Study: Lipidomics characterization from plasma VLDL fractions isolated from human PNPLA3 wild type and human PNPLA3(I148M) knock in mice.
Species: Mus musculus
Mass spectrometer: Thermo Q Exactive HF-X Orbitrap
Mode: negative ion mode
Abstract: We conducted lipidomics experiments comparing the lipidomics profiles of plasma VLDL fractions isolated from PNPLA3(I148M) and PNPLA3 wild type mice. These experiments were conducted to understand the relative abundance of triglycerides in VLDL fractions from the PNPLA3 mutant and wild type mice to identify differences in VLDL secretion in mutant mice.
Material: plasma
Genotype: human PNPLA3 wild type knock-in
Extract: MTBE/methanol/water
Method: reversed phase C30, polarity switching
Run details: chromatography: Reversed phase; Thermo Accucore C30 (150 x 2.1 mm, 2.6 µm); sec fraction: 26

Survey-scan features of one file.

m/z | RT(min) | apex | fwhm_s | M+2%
219.098 | 23.28 | 6.8e4 | 7 | -
578.870 | 23.29 | 8.6e4 | 8 | -
570.517 | 23.29 | 7.3e4 | 6 | -
514.921 | 23.31 | 9.7e4 | 13 | -
304.126 | 23.32 | 1.0e5 | 23 | -
385.134 | 23.32 | 8.1e4 | 13 | -
421.943 | 23.32 | 7.4e4 | 6 | -
588.835 | 23.32 | 6.9e4 | 11 | -
315.142 | 23.34 | 1.0e5 | 11 | -
507.877 | 23.37 | 9.0e4 | 9 | -
399.960 | 23.37 | 8.8e4 | 11 | -
276.104 | 23.37 | 6.9e4 | 4 | -
285.967 | 23.38 | 7.7e4 | 9 | -
230.041 | 23.40 | 9.9e4 | 49 | -
456.898 | 23.40 | 9.8e4 | 13 | -
249.023 | 23.40 | 9.8e4 | 7 | -
286.116 | 23.41 | 9.7e4 | 16 | -
344.091 | 23.41 | 9.6e4 | 9 | -
863.844 | 23.41 | 7.7e4 | 4 | -
221.154 | 23.41 | 7.4e4 | 12 | -
594.964 | 23.43 | 1.4e5 | 39 | -
542.486 | 23.43 | 1.0e5 | 52 | -
727.600 | 23.43 | 9.7e4 | 5 | -
492.856 | 23.43 | 9.6e4 | 9 | -
572.888 | 23.43 | 8.5e4 | 28 | -
679.662 | 23.43 | 7.3e4 | 4 | -
455.152 | 23.44 | 1.9e5 | 16 | -
248.949 | 23.44 | 1.8e5 | 7 | -
584.841 | 23.44 | 1.1e5 | 5 | -
247.795 | 23.44 | 1.0e5 | 14 | -
269.140 | 23.44 | 9.9e4 | 9 | -
262.124 | 23.44 | 9.4e4 | 17 | -
426.985 | 23.44 | 9.3e4 | 18 | -
568.892 | 23.44 | 8.8e4 | 6 | -
468.451 | 23.44 | 7.3e4 | 4 | -
919.906 | 23.44 | 7.2e4 | 4 | -
472.936 | 23.46 | 1.0e5 | 28 | -
504.876 | 23.46 | 8.5e4 | 5 | -
510.497 | 23.46 | 7.8e4 | 8 | -
400.109 | 23.46 | 7.8e4 | 19 | -
618.866 | 23.46 | 7.5e4 | 8 | -
378.919 | 23.47 | 1.1e5 | 57 | -
384.084 | 23.47 | 9.0e4 | 15 | -
224.912 | 23.49 | 1.9e5 | 19 | -
793.630 | 23.49 | 1.0e5 | 34 | -
315.082 | 23.50 | 1.1e5 | 20 | -
439.889 | 23.50 | 1.0e5 | 14 | -
317.082 | 23.50 | 7.2e4 | 11 | -
484.955 | 23.52 | 1.4e5 | 47 | -
248.828 | 23.52 | 1.3e5 | 56 | -
456.898 | 23.52 | 9.5e4 | 25 | -
243.103 | 23.52 | 9.2e4 | 5 | -
273.121 | 23.53 | 1.2e5 | 6 | -
250.964 | 23.53 | 9.6e4 | 13 | -
620.864 | 23.53 | 9.2e4 | 27 | -
253.089 | 23.53 | 8.9e4 | 10 | -
510.882 | 23.55 | 1.1e5 | 14 | -
482.466 | 23.55 | 1.0e5 | 21 | -
719.587 | 23.55 | 1.0e5 | 41 | -
544.967 | 23.55 | 9.4e4 | 17 | -
248.730 | 23.56 | 1.8e5 | 7 | -
514.455 | 23.56 | 1.2e5 | 53 | -
219.098 | 23.56 | 8.2e4 | 14 | -
539.506 | 23.56 | 7.8e4 | 5 | -
653.609 | 23.58 | 8.1e4 | 8 | -
262.075 | 23.59 | 2.5e5 | 9 | -
248.949 | 23.59 | 2.4e5 | 11 | -
508.894 | 23.59 | 1.3e5 | 22 | -
585.535 | 23.59 | 8.7e4 | 7 | -
279.121 | 23.59 | 7.9e4 | 6 | -
579.573 | 23.59 | 6.7e4 | 13 | -
498.785 | 23.61 | 3.1e5 | 10 | -
751.718 | 23.61 | 1.7e5 | 50 | -
352.854 | 23.61 | 1.0e5 | 10 | -
565.557 | 23.61 | 1.0e5 | 44 | -
570.890 | 23.61 | 9.5e4 | 7 | -
200.919 | 23.61 | 9.2e4 | 11 | -
588.835 | 23.61 | 8.4e4 | 33 | -
891.874 | 23.61 | 8.4e4 | 6 | -
486.952 | 23.61 | 7.1e4 | 4 | -
249.002 | 23.62 | 2.9e5 | 7 | -
346.872 | 23.64 | 3.0e5 | 12 | -
348.870 | 23.64 | 2.1e5 | 17 | -
224.916 | 23.64 | 1.6e5 | 30 | -
724.690 | 23.64 | 1.2e5 | 70 | -
249.117 | 23.64 | 1.1e5 | 31 | -
400.109 | 23.64 | 1.0e5 | 13 | -
557.503 | 23.64 | 9.5e4 | 17 | -
232.932 | 23.65 | 1.5e5 | 12 | -
386.130 | 23.65 | 9.7e4 | 18 | -
257.125 | 23.65 | 9.6e4 | 19 | -
454.435 | 23.65 | 9.3e4 | 29 | -
570.517 | 23.65 | 8.4e4 | 9 | -
213.099 | 23.66 | 1.0e5 | 21 | -
257.939 | 23.66 | 9.9e4 | 30 | -
301.525 | 23.66 | 8.6e4 | 23 | -
625.577 | 23.68 | 1.1e5 | 19 | -
578.869 | 23.68 | 8.2e4 | 11 | -
510.497 | 23.68 | 7.8e4 | 10 | -
333.938 | 23.68 | 7.5e4 | 8 | -
492.856 | 23.71 | 7.1e4 | 11 | -
250.964 | 23.72 | 1.2e5 | 21 | -
807.781 | 23.72 | 9.4e4 | 33 | -
250.160 | 23.72 | 9.1e4 | 27 | -
361.148 | 23.72 | 7.0e4 | 15 | -
285.968 | 23.72 | 7.0e4 | 6 | -
339.200 | 23.72 | 6.9e4 | 7 | -
414.125 | 23.74 | 1.4e5 | 19 | -
514.921 | 23.74 | 1.2e5 | 13 | -
269.140 | 23.74 | 1.0e5 | 11 | -
255.110 | 23.75 | 1.0e5 | 11 | -
510.882 | 23.75 | 7.9e4 | 12 | -
224.913 | 23.77 | 1.8e5 | 10 | -
249.150 | 23.77 | 1.2e5 | 5 | -
317.082 | 23.77 | 9.1e4 | 5 | -
237.088 | 23.77 | 8.6e4 | 21 | -
442.895 | 23.78 | 1.2e5 | 28 | -
439.889 | 23.78 | 1.1e5 | 45 | -
327.093 | 23.78 | 8.4e4 | 6 | -
300.976 | 23.80 | 8.4e4 | 22 | -
458.895 | 23.81 | 9.0e4 | 7 | -
835.811 | 23.81 | 7.2e4 | 5 | -
384.083 | 23.83 | 1.0e5 | 13 | -
344.091 | 23.83 | 9.1e4 | 9 | -
248.945 | 23.84 | 3.1e5 | 10 | -
468.451 | 23.84 | 1.1e5 | 11 | -
264.934 | 23.84 | 1.0e5 | 8 | -
301.525 | 23.84 | 8.7e4 | 12 | -
399.150 | 23.84 | 6.8e4 | 18 | -
428.101 | 23.86 | 1.1e5 | 94 | -
426.951 | 23.86 | 1.1e5 | 10 | -
542.855 | 23.86 | 7.0e4 | 8 | -
570.890 | 23.87 | 1.0e5 | 13 | -
514.922 | 23.87 | 8.9e4 | 6 | -
202.918 | 23.87 | 7.8e4 | 19 | -
315.142 | 23.87 | 7.8e4 | 5 | -
230.041 | 23.89 | 9.7e4 | 27 | -
371.168 | 23.89 | 9.3e4 | 14 | -
840.946 | 23.89 | 8.9e4 | 14 | -
852.964 | 23.90 | 1.4e5 | 24 | -
219.098 | 23.90 | 9.1e4 | 7 | -
247.795 | 23.90 | 8.9e4 | 17 | -
466.945 | 23.90 | 8.8e4 | 8 | -
579.573 | 23.93 | 1.3e5 | 12 | -
224.915 | 23.94 | 1.9e5 | 9 | -
521.915 | 23.94 | 8.5e4 | 25 | -
273.121 | 23.96 | 1.1e5 | 25 | -
231.048 | 23.96 | 1.0e5 | 34 | -
244.107 | 23.96 | 9.8e4 | 16 | -
358.087 | 23.96 | 9.4e4 | 15 | -
565.557 | 23.96 | 8.0e4 | 6 | -
385.939 | 23.97 | 1.0e5 | 26 | -
317.082 | 23.97 | 9.5e4 | 10 | -
529.472 | 23.97 | 9.2e4 | 42 | -
285.967 | 23.97 | 8.6e4 | 7 | -
247.983 | 23.97 | 6.9e4 | 6 | -
248.949 | 23.99 | 2.4e5 | 10 | -
262.989 | 23.99 | 1.1e5 | 67 | -
264.934 | 23.99 | 9.0e4 | 9 | -
221.154 | 23.99 | 7.7e4 | 9 | -
508.893 | 24.00 | 9.8e4 | 18 | -
383.353 | 24.00 | 9.3e4 | 8 | -
331.113 | 24.02 | 1.1e5 | 29 | -
427.156 | 24.03 | 1.1e5 | 40 | -
385.134 | 24.03 | 1.1e5 | 7 | -
507.207 | 24.05 | 2.0e5 | 136 | -
224.912 | 24.05 | 1.5e5 | 11 | -
458.895 | 24.05 | 1.1e5 | 18 | -
551.541 | 24.05 | 1.1e5 | 88 | -
386.130 | 24.05 | 1.0e5 | 26 | -
653.609 | 24.05 | 7.6e4 | 7 | -
229.108 | 24.05 | 7.1e4 | 8 | -
249.150 | 24.06 | 1.1e5 | 19 | -
249.116 | 24.06 | 9.6e4 | 9 | -
891.875 | 24.06 | 9.2e4 | 29 | -
403.093 | 24.08 | 2.1e5 | 137 | -
315.082 | 24.08 | 1.1e5 | 16 | -
919.905 | 24.08 | 1.0e5 | 10 | -
835.812 | 24.09 | 9.1e4 | 12 | -
258.121 | 24.09 | 8.8e4 | 7 | -
315.143 | 24.09 | 8.1e4 | 9 | -
544.967 | 24.11 | 1.0e5 | 34 | -
467.948 | 24.11 | 9.9e4 | 44 | -
304.127 | 24.11 | 9.7e4 | 5 | -
542.855 | 24.11 | 9.6e4 | 6 | -
394.976 | 24.11 | 7.5e4 | 4 | -
1029.872 | 24.11 | 7.2e4 | 7 | -
301.524 | 24.11 | 6.7e4 | 9 | -
294.982 | 24.12 | 2.5e5 | 138 | -
248.730 | 24.12 | 1.4e5 | 35 | -
482.467 | 24.12 | 1.3e5 | 22 | -
498.785 | 24.12 | 1.2e5 | 7 | -
454.436 | 24.12 | 8.5e4 | 17 | -
323.036 | 24.14 | 9.4e4 | 7 | -
265.148 | 24.15 | 7.3e4 | 6 | -
736.585 | 24.16 | 1.1e5 | 26 | -
314.109 | 24.16 | 1.0e5 | 12 | -
807.781 | 24.18 | 1.3e5 | 15 | -
572.887 | 24.18 | 1.1e5 | 14 | -
249.023 | 24.18 | 9.6e4 | 7 | -
